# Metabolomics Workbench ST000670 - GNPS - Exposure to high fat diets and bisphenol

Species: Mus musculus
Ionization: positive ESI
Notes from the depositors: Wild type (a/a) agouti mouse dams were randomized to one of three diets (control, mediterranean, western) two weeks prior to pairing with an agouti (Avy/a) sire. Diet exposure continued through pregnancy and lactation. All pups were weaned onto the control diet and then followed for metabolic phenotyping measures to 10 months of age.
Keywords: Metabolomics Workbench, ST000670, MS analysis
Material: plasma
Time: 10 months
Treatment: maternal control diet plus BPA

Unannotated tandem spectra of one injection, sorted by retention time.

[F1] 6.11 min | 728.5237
#1 146.9816 = 3
#2 184.0710 = 5
#3 369.3514 = 18
#4 523.4725 = 4
#5 545.4567 = 8
#6 545.5101 = 8
#7 668.4979 = 3
#8 669.4497 = 11
#9 669.5016 = 16
#10 728.5204 = 100

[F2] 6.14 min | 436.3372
#1 57.0683 = 5
#2 113.1305 = 4
#3 149.0229 = 100
#4 167.0304 = 19
#5 167.0482 = 16
#6 279.1633 = 7
#7 391.2843 = 22
#8 436.3400 = 49

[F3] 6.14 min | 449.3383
#1 59.0626 = 100
#2 149.0231 = 53
#3 167.0315 = 18
#4 279.1633 = 21
#5 391.2811 = 63
#6 436.3330 = 15
#7 436.3475 = 10

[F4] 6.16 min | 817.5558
#1 124.9997 = 3
#2 184.0731 = 62
#3 478.3326 = 3
#4 496.3379 = 3
#5 550.3314 = 3
#6 623.5054 = 3
#7 645.4851 = 7
#8 769.4769 = 8
#9 806.5707 = 100
#10 807.5728 = 13

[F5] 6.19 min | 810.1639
#1 124.9992 = 3
#2 184.0732 = 100
#3 185.0762 = 35
#4 186.0775 = 24
#5 187.0797 = 4

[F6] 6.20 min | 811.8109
#1 184.0729 = 89
#2 185.0762 = 32
#3 186.0779 = 36
#4 187.0798 = 9
#5 782.5772 = 5
#6 806.5668 = 7
#7 807.5717 = 5
#8 809.5806 = 100

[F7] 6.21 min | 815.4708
#1 184.0726 = 23
#2 185.0757 = 2
#3 782.5696 = 1
#4 806.5701 = 100
#5 807.5737 = 79
#6 808.5795 = 6
#7 811.5898 = 18

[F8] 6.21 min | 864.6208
#1 184.0728 = 12
#2 806.5703 = 100
#3 807.5728 = 23
#4 808.5717 = 2
#5 815.5655 = 2
#6 864.6237 = 11

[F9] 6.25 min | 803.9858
#1 124.9994 = 6
#2 184.0729 = 100
#3 496.3372 = 5
#4 526.3289 = 4
#5 621.4873 = 23
#6 745.4801 = 23
#7 758.5698 = 10
#8 782.5683 = 75
#9 783.5741 = 18
#10 784.5793 = 8

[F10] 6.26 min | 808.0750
#1 124.9998 = 2
#2 184.0737 = 100
#3 185.0765 = 16
#4 186.0779 = 4
#5 621.4843 = 1
#6 745.4786 = 1
#7 804.5535 = 8
#8 804.9881 = 1
#9 805.9907 = 3
#10 806.5693 = 1

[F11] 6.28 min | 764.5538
#1 184.0734 = 13
#2 313.2741 = 1
#3 579.5347 = 43
#4 623.5040 = 100
#5 758.5720 = 7

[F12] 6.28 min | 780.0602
#1 184.0726 = 68
#2 185.0754 = 8
#3 579.5349 = 33
#4 597.4833 = 16
#5 623.5030 = 100
#6 721.4781 = 19
#7 758.5704 = 56
#8 759.5737 = 93
#9 760.5752 = 44
#10 764.5267 = 51
